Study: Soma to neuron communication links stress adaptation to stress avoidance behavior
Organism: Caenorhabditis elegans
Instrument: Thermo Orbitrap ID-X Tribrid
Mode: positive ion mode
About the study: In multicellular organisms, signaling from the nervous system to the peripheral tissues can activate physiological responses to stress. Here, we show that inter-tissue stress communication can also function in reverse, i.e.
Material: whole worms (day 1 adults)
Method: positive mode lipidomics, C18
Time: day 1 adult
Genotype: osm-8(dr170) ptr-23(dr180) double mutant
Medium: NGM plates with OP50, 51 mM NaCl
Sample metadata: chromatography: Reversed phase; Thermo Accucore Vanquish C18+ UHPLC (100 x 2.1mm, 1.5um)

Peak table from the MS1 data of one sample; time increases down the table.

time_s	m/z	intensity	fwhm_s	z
42	361.227	2.2e5	6	-
42	542.331	2.0e5	6	-
42	273.217	2.0e5	11	-
42	268.238	1.4e5	6	-
43	261.131	1.5e6	6	-
43	286.201	1.4e6	8	1
43	514.316	1.2e6	9	1
43	267.243	1.1e6	6	-
43	518.311	1.0e6	5	1
43	409.183	9.1e5	9	-
43	497.236	8.6e5	9	-
43	453.209	7.9e5	8	-
43	271.238	5.2e5	9	-
43	525.287	4.8e5	5	-
43	265.196	4.7e5	8	-
43	513.296	4.7e5	6	-
43	397.306	2.9e5	6	-
43	253.227	2.8e5	9	-
43	555.343	1.9e5	6	-
43	293.173	1.9e5	32	-
43	316.248	1.7e5	12	-
43	251.126	1.7e5	9	-
45	321.131	1.2e6	6	-
45	277.105	6.8e5	6	-
45	314.196	4.0e5	14	-
45	305.201	3.5e5	8	-
45	435.199	1.5e5	8	-
46	313.089	1.6e6	8	-
46	272.258	9.9e5	6	-
46	329.063	8.2e5	5	-
46	272.196	8.1e5	8	-
46	257.222	4.8e5	11	-
46	482.236	4.3e5	9	-
46	261.110	4.3e5	6	-
46	382.220	4.2e5	6	-
46	284.207	3.6e5	12	-
46	285.253	3.4e5	8	-
46	258.170	3.2e5	14	-
46	295.152	3.0e5	11	-
46	317.195	2.8e5	6	-
46	289.163	2.7e5	14	-
46	381.188	2.3e5	14	-
46	367.173	2.1e5	11	-
46	292.248	1.8e5	6	-
46	309.168	1.7e5	20	-
46	299.269	1.7e5	12	-
48	585.374	1.3e6	9	-
48	314.233	1.0e6	8	-
48	284.186	9.4e5	9	-
48	308.134	8.8e5	6	-
48	724.510	8.6e5	6	1
48	300.217	8.5e5	6	-
48	270.243	8.2e5	6	-
48	353.218	7.8e5	6	-
48	267.156	6.5e5	9	-
48	291.107	6.4e5	8	-
48	298.201	5.5e5	12	-
48	386.290	5.1e5	8	-
48	315.204	5.0e5	6	-
48	402.285	4.6e5	12	-
48	286.237	3.7e5	29	-
48	284.258	3.1e5	12	-
48	504.280	3.0e5	18	-
48	603.373	2.7e5	8	-
48	271.201	2.2e5	12	-
48	295.238	2.2e5	9	-
48	455.348	2.1e5	6	-
48	469.327	2.1e5	6	-
48	265.227	1.8e5	11	-
48	329.254	1.7e5	17	-
48	287.233	1.7e5	12	-
49	629.400	1.6e6	8	1
49	258.206	1.2e6	11	-
49	260.222	1.1e6	8	-
49	326.305	9.2e5	6	-
49	278.185	9.1e5	8	2
49	362.254	7.7e5	9	-
49	548.283	5.1e5	5	-
49	299.244	5.0e5	6	-
49	322.212	4.9e5	6	-
49	602.369	3.8e5	8	-
49	288.217	3.3e5	14	-
49	344.243	3.2e5	21	-
49	372.274	3.1e5	22	-
49	259.202	3.1e5	8	-
49	260.185	2.9e5	11	-
49	252.196	2.6e5	9	-
49	342.300	2.3e5	18	-
49	746.387	1.4e5	11	-
51	597.296	1.5e6	5	-
51	643.416	1.4e6	11	1
51	273.167	1.1e6	9	-
51	252.217	9.5e5	8	-
51	610.381	6.0e5	5	-
51	297.142	5.4e5	6	-
51	256.227	5.1e5	18	-
51	266.232	4.1e5	6	-
51	266.211	3.6e5	8	-
51	289.141	2.9e5	8	-
51	257.175	2.8e5	18	-
51	282.170	2.0e5	11	-
51	266.175	1.8e5	18	-
51	282.279	1.5e5	6	-
51	296.186	1.5e5	8	-
51	550.313	1.5e5	9	-
53	347.248	9.4e5	6	-
53	253.180	7.8e5	17	1
53	456.793	6.4e5	8	2
53	406.785	6.0e5	11	2
53	255.159	4.5e5	20	-
53	271.190	3.9e5	20	-
53	254.211	3.5e5	35	-
53	285.170	3.1e5	15	-
53	298.238	3.0e5	20	-
53	289.248	2.8e5	9	-
53	290.196	2.7e5	18	-
53	323.221	2.2e5	15	-
53	346.259	2.1e5	14	-
53	257.186	1.9e5	20	-
53	314.269	1.9e5	20	-
53	374.290	1.8e5	14	-
53	344.279	1.8e5	32	-
53	341.232	1.7e5	15	-
54	743.432	7.7e5	9	1
54	256.209	5.9e5	8	-
54	328.248	5.4e5	14	-
54	409.281	5.4e5	5	-
54	316.248	4.4e5	14	-
54	297.206	4.2e5	24	-
54	256.191	4.2e5	11	-
54	295.190	4.0e5	41	-
54	302.232	3.9e5	14	-
54	293.211	3.5e5	44	-
54	264.196	3.4e5	12	-
54	309.206	3.3e5	29	-
54	270.279	3.2e5	6	-
54	372.220	3.1e5	9	-
54	253.143	2.8e5	20	-
54	441.788	2.4e5	8	-
54	318.264	2.2e5	18	-
54	358.295	2.1e5	14	-
54	255.123	2.0e5	20	-
54	339.216	2.0e5	17	-
54	486.317	1.9e5	6	-
54	444.332	1.9e5	6	-
54	466.264	1.7e5	14	-
54	483.343	1.6e5	15	-
54	355.248	1.6e5	9	-
54	254.175	1.5e5	14	-
54	388.306	1.4e5	9	-
54	250.118	1.4e5	6	-
56	511.410	1.4e6	8	1
56	499.374	7.8e5	11	1
56	272.222	7.2e5	11	-
56	328.212	5.1e5	6	-
56	250.180	4.5e5	8	-
56	812.563	3.5e5	12	1
56	279.195	3.5e5	18	-
56	274.201	3.1e5	15	-
56	265.180	3.0e5	27	-
56	306.206	3.0e5	15	-
56	285.206	2.8e5	14	-
56	394.244	2.5e5	9	-
56	508.266	2.4e5	8	-
56	280.191	2.3e5	8	-
56	326.269	2.2e5	21	-
56	327.217	2.0e5	58	-
56	313.237	1.7e5	14	-
56	302.269	1.7e5	21	-
56	360.274	1.5e5	15	-
56	312.217	1.4e5	17	-
56	410.238	1.4e5	8	-
57	434.780	1.0e6	9	2
57	598.374	8.6e5	8	-
57	316.238	7.1e5	8	-
57	288.253	6.7e5	9	-
57	379.270	4.7e5	11	-
57	311.222	4.2e5	18	-
57	868.552	4.1e5	9	1
57	359.206	3.4e5	11	-
57	284.222	2.1e5	28	-
57	357.049	2.1e5	8	-
57	372.238	1.7e5	11	-
57	478.301	1.5e5	12	-
59	515.395	9.4e5	6	-
59	262.201	4.8e5	11	-
59	467.250	4.6e5	11	-
59	321.242	3.5e5	37	-
59	300.253	3.2e5	21	-
59	313.201	2.1e5	17	-
59	606.289	1.8e5	8	-
59	422.238	1.7e5	9	-
59	332.170	1.6e5	14	-
59	398.326	1.5e5	12	-
59	460.327	1.4e5	9	-
60	574.286	1.3e6	6	1
60	503.311	7.6e5	11	1
60	368.352	6.9e5	8	-
60	352.233	6.1e5	9	-
60	698.389	5.7e5	12	-
60	621.372	5.2e5	9	1
60	267.195	4.6e5	37	-
60	287.175	4.0e5	11	-
60	432.257	3.9e5	11	-
60	325.237	3.8e5	23	-
60	257.211	3.5e5	14	-
60	299.185	3.5e5	20	-
60	267.159	2.9e5	169	-
60	460.288	2.8e5	24	-
60	271.154	2.6e5	29	-
60	309.242	2.4e5	17	-
60	340.211	2.0e5	20	-
60	956.512	1.9e5	15	-
60	279.093	1.8e5	9	-
60	367.248	1.7e5	14	-
60	506.295	1.6e5	12	-
60	428.227	1.4e5	6	-
60	343.211	1.4e5	12	-
60	262.180	1.4e5	6	-
62	255.195	1.1e6	17	-
62	838.542	9.0e5	11	1
62	419.301	6.7e5	6	-
62	269.211	5.4e5	18	-
62	281.211	4.6e5	18	-
62	339.253	3.5e5	23	-
62	387.180	2.9e5	8	-
62	330.264	2.8e5	31	-
62	301.164	2.4e5	14	-
62	318.227	2.1e5	18	-
62	938.502	2.1e5	12	-
62	257.138	2.0e5	15	-
62	440.337	2.0e5	8	-
62	930.497	1.7e5	14	-
62	386.181	1.6e5	15	-
63	419.774	1.0e6	11	2
63	277.143	9.3e5	12	-
63	452.225	5.6e5	8	-
63	324.326	4.7e5	8	-
63	328.284	3.8e5	8	-
63	297.133	3.7e5	17	-
63	435.333	3.6e5	9	-
63	372.265	3.6e5	6	-
63	701.380	2.8e5	8	-
63	353.268	2.6e5	14	-
63	337.237	2.5e5	40	-
63	502.244	2.4e5	6	-
63	392.264	2.1e5	12	-
63	916.517	2.0e5	11	-
63	572.358	2.0e5	17	-
63	400.305	1.8e5	70	-
63	414.321	1.8e5	31	-
63	319.147	1.8e5	11	-
63	414.248	1.6e5	20	-
65	477.380	1.3e6	9	-
65	504.348	1.0e6	14	2
65	434.312	9.4e5	8	-
65	398.241	8.2e5	8	-
65	485.238	4.1e5	9	-
65	552.329	3.4e5	11	-
65	527.369	3.2e5	12	-
65	1007.689	2.8e5	6	-
65	366.248	2.7e5	9	-
65	356.243	2.6e5	8	-
65	530.296	2.2e5	11	-
65	406.243	2.1e5	17	-
65	269.138	2.0e5	32	-
65	448.291	1.6e5	14	-
66	812.445	4.4e5	9	-
66	546.326	4.0e5	20	-
66	463.801	3.5e5	18	-
66	525.230	2.5e5	8	-
66	329.196	2.1e5	15	-
66	336.902	1.8e5	8	-
68	446.254	1.4e6	18	1
68	502.264	8.0e5	12	-
68	279.122	5.0e5	14	-
68	818.359	4.7e5	8	-
68	456.793	4.5e5	20	-
68	520.275	4.1e5	8	-
68	299.221	2.7e5	29	-
68	507.220	2.7e5	8	-
68	365.269	2.3e5	38	-
68	353.232	2.2e5	40	-
68	360.202	2.1e5	18	-
68	327.253	2.0e5	18	-
68	305.211	1.9e5	17	-
69	453.209	6.0e5	11	-
69	501.295	4.4e5	26	1
69	358.222	4.3e5	41	-
69	912.579	3.5e5	18	-
69	428.337	3.3e5	15	-
69	281.133	2.5e5	11	-
69	548.876	2.2e5	20	-
69	672.350	2.1e5	21	-
69	532.290	1.9e5	11	-
71	356.279	1.2e6	11	1
71	531.152	8.1e5	15	-
71	533.148	3.6e5	17	-
71	446.238	3.5e5	14	-
71	464.302	3.5e5	15	-
71	486.285	3.2e5	12	-
71	415.438	2.7e5	14	-
71	263.128	2.7e5	14	-
71	513.179	2.0e5	12	-
71	476.274	1.9e5	12	-
71	416.300	1.8e5	76	-
71	291.195	1.7e5	27	-
72	432.218	1.5e6	12	-
72	432.253	1.3e6	12	-
72	467.348	9.7e5	8	1
72	415.235	9.6e5	12	-
72	507.281	9.2e5	8	-
72	250.118	8.6e5	9	-
72	416.196	6.3e5	12	-
72	472.269	6.2e5	8	-
72	435.198	6.1e5	9	-
72	277.107	5.9e5	14	-
72	530.343	5.5e5	9	-
72	415.241	5.1e5	12	-
72	458.275	4.5e5	14	-
72	395.206	4.3e5	14	-
72	414.983	3.5e5	14	-
72	388.233	2.5e5	160	-
72	335.258	2.3e5	43	-
72	357.190	1.6e5	70	-
74	545.322	9.8e5	18	-
74	868.374	9.5e5	18	-
74	268.227	6.6e5	11	-
74	269.175	5.5e5	32	-
74	598.382	4.3e5	15	2
74	926.594	3.4e5	14	-
74	494.287	3.1e5	12	-
74	290.211	3.0e5	14	-
74	452.249	2.4e5	333	-
74	343.295	2.3e5	6	-
75	460.291	5.3e5	17	-
75	293.247	3.7e5	17	-
75	757.448	3.6e5	15	-
75	823.379	3.3e5	12	1
75	476.264	3.1e5	17	-
75	502.279	2.8e5	26	-
75	281.175	2.6e5	49	-
75	374.217	2.6e5	147	-
75	285.170	2.6e5	150	-
75	431.206	2.3e5	18	-
77	334.238	1.1e6	8	-
77	283.190	6.8e5	17	-
77	283.227	4.3e5	30	-
77	460.252	3.6e5	8	-
77	548.374	2.8e5	26	-
77	263.201	1.8e5	21	-
78	266.248	2.3e5	6	-
78	313.237	2.3e5	72	-
78	279.196	2.1e5	26	-
78	402.285	2.0e5	113	-
78	377.305	1.6e5	18	-
78	346.259	1.5e5	29	-
80	404.220	6.9e5	11	1
80	409.175	6.6e5	6	-
80	307.227	5.9e5	12	-
80	474.297	4.5e5	8	-
80	445.246	4.0e5	8	-
80	295.227	3.6e5	78	-
80	433.254	3.3e5	5	-
80	279.232	2.8e5	76	-
80	255.123	2.3e5	140	-
80	257.138	2.0e5	338	-
80	299.149	1.7e5	204	-
80	251.164	1.7e5	172	-
80	297.170	1.7e5	149	-
80	385.222	1.6e5	140	-
80	291.232	1.4e5	33	-
80	369.263	1.4e5	62	-
80	299.185	1.4e5	134	-
80	433.281	1.4e5	6	-
82	743.432	6.7e5	8	1
82	513.809	4.0e5	15	2
82	504.280	3.0e5	9	-
82	1026.611	2.6e5	15	1
82	289.216	2.2e5	14	-
82	409.331	1.9e5	23	-
82	261.185	1.5e5	14	-
82	327.253	1.4e5	43	-
83	370.295	3.6e5	12	-
83	641.437	3.4e5	9	1
83	611.390	2.8e5	11	1
83	344.243	1.9e5	53	-
83	457.222	1.6e5	8	-
83	364.188	1.4e5	6	-
83	724.412	1.4e5	9	-
85	304.300	1.1e6	9	1
85	546.270	2.8e5	11	1
85	372.274	2.1e5	21	-
85	474.249	2.1e5	11	-
85	628.296	2.0e5	11	-
85	372.238	1.5e5	52	-
85	832.390	1.5e5	15	1
85	574.301	1.5e5	6	-
86	429.227	2.9e5	12	-
86	358.295	2.5e5	24	-
